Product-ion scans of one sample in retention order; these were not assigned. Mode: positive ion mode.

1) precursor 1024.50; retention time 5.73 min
<mz>1022.3127 1022.2518 1021.2725 1020.2713 1014.3865 1012.3313 1011.3862 1011.3074 1010.3022 1007.8082 1007.5095 1007.3162 1006.3065 1005.3090 1004.2930 1003.4396 1002.4129 998.2788 983.3013 982.3126 966.4141 966.3508 945.3724 944.3815 926.3317 885.3690 852.3107 841.1169 633.1151 269.0322 241.9914 226.0187 204.0351 114.8896</mz>
<ab>8 4 11 32 6 3 5 11 37 5 3 7 37 45 100 4 6 3 10 10 3 9 3 8 3 3 3 3 4 4 6 3 4 2</ab>

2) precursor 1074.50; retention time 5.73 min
<mz>1072.7421 1072.2283 1071.2518 1070.7157 1070.2615 1069.2251 1068.2719 1067.2195 1066.9175 1066.2322 1065.7124 1065.3212 1065.2137 1064.2816 1064.2246 1059.2288 1058.2358 1057.2511 1056.7755 1056.2512 1054.2435 1053.2920 1051.7892 1048.2727 1044.2565 1032.3024 1027.2831 1026.3066 966.3232 242.0001 204.0423</mz>
<ab>42 42 51 35 75 21 28 23 21 30 23 51 86 30 91 41 100 23 41 65 30 55 23 53 27 37 50 27 31 38 26</ab>

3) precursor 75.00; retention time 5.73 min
<mz>73.0632 72.0794 72.0439 70.0643 70.0471 69.0441 67.0534 65.0400 61.0623 61.0368 60.0806 60.0453 59.0492 58.8676 58.0283 57.0635 56.9643 56.0484 55.0548 55.0170 53.9992 53.0373 53.0023 52.0282 51.0233</mz>
<ab>2 7 4 7 2 13 2 3 2 11 3 14 100 2 5 2 3 22 16 3 2 9 19 3 3</ab>

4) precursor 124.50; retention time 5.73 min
<mz>122.0950 121.0866 121.0303 120.0807 119.0889 119.0680 118.0867 118.0650 117.0636 106.0655 105.0677 104.0577 103.0545 102.0457 100.0750 93.0715 92.0545 91.0547 84.0446 81.0693 80.0502 79.0539 78.0403 77.0381 73.0638 70.0656 69.0725 65.0387 59.0722 59.0500 58.0653 56.0492 55.0550 53.0388 51.0230 50.0155</mz>
<ab>7 12 8 100 4 4 26 9 5 4 4 7 79 7 15 7 6 31 5 4 4 9 8 70 7 7 5 16 7 15 21 8 8 12 26 3</ab>

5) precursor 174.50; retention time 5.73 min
<mz>167.0898 166.0863 162.1148 149.0602 149.0234 135.0423 133.0850 133.0652 131.0481 121.0830 121.0390 120.0798 119.0716 118.0631 107.0490 105.0691 104.0566 103.0537 102.0454 100.0753 93.0698 91.0536 89.0605 79.0539 78.0423 77.0378 70.0650 53.0387</mz>
<ab>2 13 1 3 1 1 1 2 4 18 1 100 2 3 3 2 5 25 1 1 6 6 2 5 1 8 1 2</ab>

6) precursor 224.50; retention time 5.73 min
<mz>220.1814 219.1705 218.1098 217.1047 214.0867 212.1122 211.1120 210.0485 209.1000 205.1591 205.0990 195.1215 192.0673 191.0902 177.1183 177.0563 174.0552 173.0803 166.0847 165.0562 164.1003 163.0960 149.0241 147.0550 146.0600 136.0744 133.0847 132.0440 120.0820 120.0462 118.0657 103.0389 91.0549 89.0580 87.0442 59.0496</mz>
<ab>14 15 17 100 11 11 14 38 64 45 12 78 14 24 14 14 15 11 20 16 11 70 35 14 30 11 27 11 32 15 14 36 11 36 24 13</ab>

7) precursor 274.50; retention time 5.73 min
<mz>270.2792 269.0369 266.1797 265.1635 263.1097 261.0948 258.1128 255.1108 253.1453 253.0647 251.2043 251.1083 239.1050 235.1191 226.0245 221.1151 210.0500 206.0867 205.0886 203.1061 180.0993 175.0973 167.0866 166.0869 151.0827 150.0772 150.0259 149.0233 137.0466 131.0763 128.0704 121.0894 121.0297 120.0805 86.0608 57.0697</mz>
<ab>3 3 2 3 3 3 3 3 3 3 2 2 2 2 5 3 6 3 6 2 3 2 2 4 5 31 10 100 3 4 2 3 5 11 2 3</ab>

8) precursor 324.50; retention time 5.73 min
<mz>321.1400 321.1108 320.1424 319.1351 312.1283 311.1285 310.1273 307.0632 305.1293 303.2057 302.2072 301.1305 301.0836 292.1141 249.1019 226.0253 210.0497 204.0364 202.0701 197.9287 181.0882 180.0872 178.0804 167.0897 166.0851 165.0531 158.0789 149.0618 147.1114 136.0760 133.0854 130.0843 121.0839 120.0801 119.0479 84.0805</mz>
<ab>13 14 7 22 7 9 13 7 16 5 23 5 6 6 4 5 12 6 9 4 5 60 6 10 100 5 5 7 5 9 5 4 8 68 5 7</ab>

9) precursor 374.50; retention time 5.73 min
<mz>372.1077 371.1026 366.1019 365.1334 364.1578 363.1680 362.2044 357.1523 357.0696 356.0763 355.0699 353.1519 352.0889 351.1014 341.1799 335.1394 323.8946 281.0498 268.9977 268.0011 266.9995 265.1279 252.0749 241.9987 226.0248 221.0907 210.0505 209.1021 199.9244 195.1260 188.0693 166.0869 149.0227 133.0911 120.0809 73.0448</mz>
<ab>18 52 12 23 15 54 12 14 18 32 100 16 13 24 11 16 12 17 13 20 52 12 19 21 17 16 30 15 13 15 23 38 48 11 39 18</ab>

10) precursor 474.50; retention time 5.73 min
<mz>472.6866 471.1962 466.2127 463.1372 462.1495 461.1536 459.1698 456.1636 448.1223 447.1090 446.1220 445.1174 435.6658 435.1656 431.0844 430.0892 429.0868 383.1690 382.1743 371.1176 370.1242 369.1212 343.0147 342.0143 341.0149 295.1024 281.0479 268.1311 241.9959 240.1359 226.0257 221.0837 207.0303 187.0714 147.0640 102.0542</mz>
<ab>31 16 18 17 22 23 23 21 20 44 58 100 16 28 31 29 94 18 30 21 21 35 17 36 100 30 16 16 16 19 33 36 20 31 29 16</ab>

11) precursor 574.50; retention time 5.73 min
<mz>571.2941 571.2221 571.1569 567.3102 565.3207 560.2651 559.2468 559.1737 558.2392 557.1807 555.2180 555.1749 552.2465 551.3169 413.0745 391.1086 386.0529 324.1495 296.1533 285.0098 241.9997 226.0280 221.0852 210.0520 166.0867 120.0829</mz>
<ab>12 15 12 28 15 13 28 11 100 45 15 16 13 24 11 25 25 13 11 22 32 22 11 21 47 21</ab>

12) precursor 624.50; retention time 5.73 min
<mz>622.3061 618.3214 615.2753 615.2070 614.2997 614.1786 613.1884 612.2459 612.1859 611.2541 611.1851 610.2780 610.1840 609.7727 609.2180 608.5978 605.5791 603.5217 578.5325 577.5250 471.0585 443.1549 439.3696 415.0331 358.0764 357.0743 356.0723 355.0702 331.1653 281.0550 267.0066 241.9989 226.0261 221.0853 166.0865 147.0666</mz>
<ab>6 16 11 6 14 14 28 11 53 9 82 6 100 6 8 6 6 8 6 11 6 9 8 10 11 13 27 59 7 24 13 19 12 17 8 6</ab>

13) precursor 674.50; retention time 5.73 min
<mz>672.3155 671.2906 670.9906 670.5699 669.5245 669.3345 666.5095 666.2580 665.2523 664.2619 663.2714 659.2558 658.3062 658.1250 656.1943 654.3120 652.3519 651.2319 609.7792 600.1404 505.6641 432.0942 430.0866 429.0855 355.0649 343.0106 341.0169 241.9968 228.0279 226.0218 112.8944</mz>
<ab>44 61 34 24 29 63 29 24 44 34 34 24 48 48 22 43 38 29 28 23 21 39 59 100 23 21 56 55 23 50 43</ab>

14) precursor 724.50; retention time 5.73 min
<mz>722.4072 722.3362 721.3600 719.3359 718.3222 717.3058 717.2509 716.3146 716.2410 716.0646 712.0293 711.3587 710.6343 709.5143 707.2610 704.1790 703.9354 701.3525 694.8376 690.3406 685.1113 643.0469 617.0930 539.1219 467.3799 452.3527 243.9955 241.9973 227.1306 226.0205 199.1008 114.8915 112.8928</mz>
<ab>24 24 24 41 77 24 35 95 41 71 44 53 35 23 35 47 23 52 23 23 23 22 22 25 78 42 33 100 26 60 34 28 51</ab>

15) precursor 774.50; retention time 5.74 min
<mz>771.3698 766.0604 765.3216 764.9664 764.1542 763.1942 762.2386 761.2330 761.0343 760.4189 760.3751 760.2382 759.4119 759.2551 758.4058 758.2962 758.2184 756.8636 756.6461 755.2366 751.6634 751.5735 741.2950 684.2277 644.9391 612.2073 577.5037 555.2090 530.9988 495.3902 493.3843 429.0935 281.0446 241.9956 226.0252 112.8923</mz>
<ab>26 29 40 14 12 22 17 14 14 38 12 44 41 100 96 43 23 11 11 17 17 26 14 17 11 10 25 10 11 9 16 13 14 22 15 10</ab>

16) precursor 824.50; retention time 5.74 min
<mz>822.7801 822.6811 822.3670 821.4149 821.1929 820.9040 817.5790 817.3803 816.3595 814.3677 813.3494 812.4024 810.7785 809.7158 809.6041 808.6794 807.2985 806.6557 803.3669 801.6587 801.3656 764.6266 708.2584 551.4988 550.4807 549.7629 549.4857 241.9968 226.0194 112.8944</mz>
<ab>29 74 52 49 23 58 57 23 63 49 66 23 34 23 40 28 28 60 45 23 37 44 21 42 19 21 37 100 42 26</ab>

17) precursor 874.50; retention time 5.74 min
<mz>872.9089 872.3981 871.7161 871.3663 870.4013 870.3267 869.8408 869.3171 867.8177 866.9110 866.7896 865.9656 864.7305 863.7704 862.8990 862.4431 859.4924 858.7155 854.9772 854.8368 853.8297 853.3109 852.8042 852.7470 852.3412 851.8763 851.7856 850.8127 740.2803 604.5491 591.5088 579.5436 577.5195 576.5064 552.5037 241.9980</mz>
<ab>41 36 18 63 36 41 36 100 18 18 49 18 25 27 18 32 40 41 18 18 22 20 18 18 58 27 18 36 44 19 26 56 61 28 25 37</ab>

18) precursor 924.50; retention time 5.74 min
<mz>922.0269 910.3057 909.3178 908.3362 905.7477 893.3046 874.2930 871.3309 870.3209 869.3239 854.2880 853.2999 852.3027 851.3044 835.2860 824.2849 742.2825 741.2786 740.2845 724.2632 723.2483 722.2682 695.2791 678.2367 677.2387 612.2323 611.2357 594.2146 563.1992 498.2076 497.1949 480.1748 473.1613 448.1584 382.1672 373.1371</mz>
<ab>3 4 10 4 4 4 4 10 37 67 5 11 18 8 6 4 14 51 100 3 11 5 4 3 6 10 18 4 3 4 15 4 4 7 4 6</ab>

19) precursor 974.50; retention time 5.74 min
<mz>970.3392 969.3418 968.3356 967.3406 966.3381 961.3895 947.3633 946.3595 945.3563 944.3557 928.3209 927.3191 926.3319 870.3162 869.3182 741.2841 740.2761 677.2244 611.2246 241.9966</mz>
<ab>1 5 17 54 100 2 2 7 23 42 2 2 1 2 6 4 6 1 1 1</ab>

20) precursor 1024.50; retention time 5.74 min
<mz>1022.2838 1021.2833 1020.2610 1019.8488 1017.7347 1013.3063 1012.3249 1011.2993 1010.3138 1009.4395 1008.5221 1007.3171 1007.2526 1006.3324 1006.2674 1005.2889 1004.8323 1004.2979 1003.4042 1003.0782 1002.7447 1002.2778 1002.2330 1001.8575 1001.0397 988.3033 982.3151 967.3214 966.3434 966.2817 945.3792 944.3627 894.7197 851.4379 241.9933 204.0457</mz>
<ab>14 9 14 3 2 6 3 14 22 7 4 9 6 7 16 38 4 100 5 3 3 3 2 2 4 2 13 4 3 4 7 9 4 3 5 3</ab>

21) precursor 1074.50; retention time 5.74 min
<mz>1072.2428 1072.0074 1071.2596 1070.3242 1070.2314 1067.6743 1067.3098 1067.2294 1065.9491 1065.3361 1065.2356 1064.3683 1064.2430 1061.2698 1059.2388 1058.3163 1058.0243 1055.8002 1055.2705 1054.8250 1054.7012 1054.3801 1054.0042 1051.3289 1049.2417 1042.2734 1032.2965 1027.3289 1019.2806 984.3542 982.3171 944.3369 875.5228 822.9503 242.0012 204.0428</mz>
<ab>19 14 43 14 28 28 19 19 14 19 79 24 100 14 45 19 14 19 28 19 14 14 14 64 14 33 44 32 18 18 23 18 17 17 22 26</ab>

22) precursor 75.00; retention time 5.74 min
<mz>73.0603 72.0788 72.0455 70.0636 69.0431 67.0523 65.0371 61.0296 61.0060 60.0794 60.0447 59.0489 58.0605 58.0273 56.0490 55.0553 55.0153 53.0386 53.0008 50.0137</mz>
<ab>2 4 6 3 15 4 4 12 2 2 23 100 2 3 29 8 2 6 16 2</ab>

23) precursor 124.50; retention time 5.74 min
<mz>122.0975 121.0853 121.0282 120.0813 119.0845 118.0873 114.0907 114.0690 109.0108 104.0586 103.0544 102.0453 100.0770 93.0702 93.0552 92.0592 91.0545 82.0646 79.0536 78.0433 77.0383 73.0658 72.0818 70.0652 69.0707 65.0384 59.0719 59.0493 58.0648 58.0294 57.0687 56.0500 55.0541 53.0388 51.0229 50.0163</mz>
<ab>6 14 4 100 9 29 6 3 3 12 67 4 27 7 7 3 34 5 9 9 70 7 4 5 3 13 6 15 20 4 4 8 6 11 18 3</ab>

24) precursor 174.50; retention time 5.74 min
<mz>167.0872 166.0851 149.0587 149.0214 135.0407 133.0808 131.0476 122.0843 121.0816 121.0370 120.0783 119.0729 118.0629 107.0465 105.0674 104.0555 103.0519 100.0738 93.0674 91.0523 89.0578 79.0527 77.0369 70.0640 53.0375</mz>
<ab>2 12 1 1 1 2 4 1 16 1 100 2 2 3 2 3 24 2 6 6 3 5 8 2 2</ab>

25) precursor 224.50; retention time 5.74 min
<mz>220.1809 219.1755 218.1086 217.1049 211.1098 210.1053 210.0498 209.1016 205.1585 205.0999 196.1241 195.1221 192.0659 191.0904 177.1137 177.0625 174.0527 173.0784 166.0861 165.0579 163.0950 159.0906 159.0666 149.0233 147.0483 146.0603 136.0764 133.0861 120.0785 120.0436 118.0630 103.0383 94.0649 89.0581 87.0426 77.0374</mz>
<ab>14 7 15 100 17 8 26 53 38 13 6 63 15 22 14 8 7 7 11 10 52 9 11 23 14 16 11 23 18 10 7 22 9 28 17 10</ab>

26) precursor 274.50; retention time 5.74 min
<mz>270.2820 269.0400 268.1278 267.0520 265.1607 263.1052 261.0971 261.0331 257.1065 253.0685 251.1716 241.1425 237.1286 226.0229 221.1260 210.0511 205.0844 178.0877 175.1045 172.0757 166.0831 165.0729 161.0986 153.0916 151.0813 150.0777 150.0265 149.0229 137.0480 136.0762 135.1119 133.1028 129.0525 121.0285 120.0789 57.0691</mz>
<ab>3 4 2 2 4 2 4 3 2 4 2 2 2 7 3 5 8 2 5 2 4 3 3 2 7 32 13 100 3 2 2 2 2 3 8 3</ab>

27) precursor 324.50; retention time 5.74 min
<mz>322.1295 321.1234 320.1282 319.1375 317.1180 312.1358 311.1247 310.1286 307.0753 305.1265 303.2087 303.0995 302.2075 301.1402 293.8704 293.1403 259.0647 249.0935 241.9993 239.1423 226.0260 210.0515 202.0676 197.9281 191.0890 182.0816 181.0918 180.0878 167.0906 166.0868 165.0601 160.0984 158.0832 130.0865 121.0865 120.0804</mz>
<ab>11 40 8 19 20 15 16 18 16 23 10 7 36 17 7 9 7 8 11 7 11 9 13 7 7 10 8 97 15 100 9 7 7 9 8 56</ab>

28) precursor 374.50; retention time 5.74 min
<mz>372.1069 371.1022 367.1424 366.1658 366.1086 365.1317 365.0890 364.1307 363.1646 363.1169 358.0816 357.0688 356.0708 355.0697 353.1461 352.1478 352.0933 351.9365 351.1008 341.1783 281.0530 268.0005 266.9988 252.0724 251.9671 242.0011 226.0236 210.0490 209.0974 195.1243 188.0677 167.0317 166.0859 149.0235 120.0803 73.0457</mz>
<ab>14 50 10 9 17 28 10 13 61 9 9 29 32 100 13 10 9 10 35 19 11 13 39 16 9 19 19 23 14 10 17 13 43 34 21 14</ab>

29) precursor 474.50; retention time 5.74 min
<mz>472.6833 464.1722 462.1528 461.1752 459.1767 453.1287 447.1281 446.1264 445.1192 435.1711 431.0883 430.0860 429.0888 426.6570 382.1721 371.1252 370.1320 369.1198 344.1253 343.0202 342.0159 341.0200 337.1544 295.1051 281.0531 253.0668 241.9970 240.1351 226.0251 223.0727 222.0856 221.0852 210.0518 207.0347 187.0713 147.0669</mz>
<ab>37 14 20 14 24 16 26 47 100 30 13 29 63 14 22 14 17 21 14 22 27 81 14 14 13 13 17 28 22 14 13 37 13 25 16 26</ab>

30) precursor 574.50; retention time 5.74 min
<mz>571.2086 570.3179 568.3231 567.2292 564.3352 563.4888 562.5640 559.2495 558.2303 558.1512 557.2441 555.2690 554.2094 553.2184 552.2007 551.6018 551.5153 551.2119 550.3561 413.0974 391.0895 371.1157 269.1487 253.2110 241.9973 226.0254 221.0824 210.0483 166.0840</mz>
<ab>53 26 26 56 34 26 31 69 100 42 31 39 26 42 29 73 34 36 31 27 55 32 25 32 59 35 26 40 63</ab>

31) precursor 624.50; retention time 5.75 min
<mz>621.2555 619.1766 615.2957 614.3246 613.1819 612.1833 611.4134 611.1828 610.2813 610.1815 609.7800 609.1876 608.3314 604.5005 603.3206 602.2284 580.1471 578.5325 578.1497 410.0394 397.1125 357.0627 356.0734 355.0692 313.2752 282.0579 281.0508 268.9970 268.0032 267.0000 253.0610 241.9968 227.1263 226.0229 221.0853 112.8976</mz>
<ab>8 10 5 5 31 52 5 94 8 100 9 5 11 10 5 8 5 8 11 6 8 16 22 78 5 5 8 7 6 9 10 9 5 16 25 7</ab>

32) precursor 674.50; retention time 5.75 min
<mz>672.3611 671.2466 670.8442 670.3103 669.2906 666.8028 665.7697 663.8834 663.4432 659.2662 658.7265 657.3861 656.3365 653.8244 652.3627 651.3604 650.3147 600.1612 594.1426 467.3646 439.3578 431.0987 430.1010 429.0925 400.9944 356.0637 355.0791 342.0202 341.0199 269.0282 242.0026 226.0262 223.0803 221.0839 166.0849 112.8938</mz>
<ab>31 31 47 25 19 25 25 25 62 22 25 43 86 37 24 31 49 65 23 21 20 47 43 100 24 34 54 22 67 24 71 64 32 34 22 23</ab>

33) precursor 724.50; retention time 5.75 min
<mz>722.6388 722.2706 721.9708 721.2083 720.8290 719.3814 719.3318 719.3057 717.3129 717.2207 716.2869 711.8786 710.2481 708.0630 707.2929 706.3354 706.1124 692.5130 595.1448 551.5083 478.2311 471.0549 465.1745 459.1209 411.3067 286.9969 243.9936 241.9992 226.0235 210.0523 204.0384 112.8948</mz>
<ab>21 52 21 62 27 34 21 34 48 100 38 27 38 27 20 34 27 20 19 30 22 17 17 16 21 17 18 94 45 22 39 26</ab>

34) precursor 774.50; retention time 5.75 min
<mz>770.6497 769.9075 768.6580 765.6227 765.3207 764.9855 764.6574 763.6468 762.2932 761.2408 760.4344 760.2840 760.1911 759.4282 759.2603 758.6364 758.4180 758.2899 758.2245 757.6876 757.3300 756.4247 754.3004 751.9806 750.9929 741.2748 719.3928 644.1396 584.1920 503.0866 495.4430 241.9939 226.0249 112.8932</mz>
<ab>39 36 15 18 16 22 29 15 22 22 22 53 49 93 100 25 71 35 69 14 27 29 22 22 18 20 21 17 34 18 18 45 33 24</ab>

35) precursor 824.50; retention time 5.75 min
<mz>822.7349 822.2941 821.6615 821.5451 821.4064 819.1627 817.3730 816.3277 813.3996 813.3464 812.6037 812.3943 811.1470 810.8926 810.7851 810.6210 809.2819 809.0730 807.9847 803.4110 802.3226 801.7067 799.6349 796.9155 783.7111 578.1963 577.5273 551.5095 355.0571 274.0945 243.9864 241.9974 226.0277 114.8935 112.8980</mz>
<ab>28 27 35 41 100 27 89 34 28 79 61 27 62 55 27 27 27 34 54 48 27 47 34 27 27 23 38 68 45 24 30 68 49 27 33</ab>

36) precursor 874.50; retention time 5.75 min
<mz>872.3749 870.3814 870.3224 870.0823 869.9116 869.3622 869.3181 868.7790 865.5976 865.4646 864.2621 863.8700 863.3645 862.4676 859.6704 859.3102 859.0163 858.0451 856.3404 855.6628 854.7377 853.3098 852.8437 852.3013 851.7470 741.2489 740.2682 634.7690 601.0402 590.1426 578.5359 577.5192 565.5121 429.0876 241.9972 112.8964</mz>
<ab>40 44 64 80 24 77 52 24 32 61 24 32 24 32 48 32 24 36 32 72 100 80 64 80 48 37 97 55 27 26 26 53 52 28 98 31</ab>

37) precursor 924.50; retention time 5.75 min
<mz>911.3191 910.3055 909.7371 909.3231 908.2781 872.3254 871.3323 870.3244 869.3231 853.2931 852.3035 851.3129 841.3034 824.3190 742.2798 741.2825 740.2845 724.2729 723.2574 722.2723 706.2296 677.2252 612.2356 611.2427 602.2022 594.2168 585.1849 566.2180 563.1854 498.1828 497.1978 471.1346 448.1677 431.1324 382.1645 373.1343</mz>
<ab>4 6 4 12 4 6 13 36 83 12 20 7 5 6 13 51 100 5 9 4 4 11 8 26 5 7 4 4 5 4 14 4 7 4 5 5</ab>

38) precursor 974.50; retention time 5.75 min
<mz>970.3456 969.3473 968.3475 967.3494 966.3448 961.3892 946.3622 945.3649 944.3643 928.3381 927.3383 909.3307 871.3354 870.3347 869.3274 852.3007 741.2885 740.2892 723.2592 611.2403 497.2007</mz>
<ab>1 4 16 100 67 1 4 13 23 2 5 2 1 2 7 3 4 8 1 1 1</ab>

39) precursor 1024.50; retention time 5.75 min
<mz>1022.8546 1022.2696 1021.2932 1021.2317 1020.2656 1019.9660 1019.7856 1018.3069 1013.3289 1012.3640 1011.9447 1011.6302 1011.3036 1010.2999 1007.3185 1007.2262 1006.3578 1006.2921 1005.7994 1005.2903 1004.5995 1004.2975 1001.4713 989.3274 988.3193 986.2914 983.3380 982.3207 966.3821 957.8924 912.7023 878.3080 241.9950 112.8969</mz>
<ab>6 7 24 6 28 10 3 6 3 17 6 3 21 32 16 4 7 22 7 44 6 100 6 4 6 4 6 6 4 4 4 5 6 5</ab>

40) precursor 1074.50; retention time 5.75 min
<mz>1072.2468 1071.8137 1071.2183 1070.2491 1067.2406 1066.2882 1066.2196 1065.7509 1065.2162 1064.7830 1064.2577 1064.2218 1063.5621 1061.7805 1061.1614 1060.2487 1059.6143 1059.2195 1058.3091 1058.2034 1057.2909 1056.2430 1055.2878 1053.9216 1052.4596 1051.1085 1040.0121 1036.5492 1028.3088 969.3957 966.3617 241.9966 226.0206</mz>
<ab>30 20 58 100 15 15 35 25 25 20 40 52 15 20 20 64 15 30 15 20 22 40 15 15 25 15 15 20 19 14 14 51 22</ab>

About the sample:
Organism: Homo sapiens
Instrument: TripleTOF 5600+
Run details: method: SWATH positive mode; clinical group: NASH with hepatocellular carcinoma; material: serum
Title: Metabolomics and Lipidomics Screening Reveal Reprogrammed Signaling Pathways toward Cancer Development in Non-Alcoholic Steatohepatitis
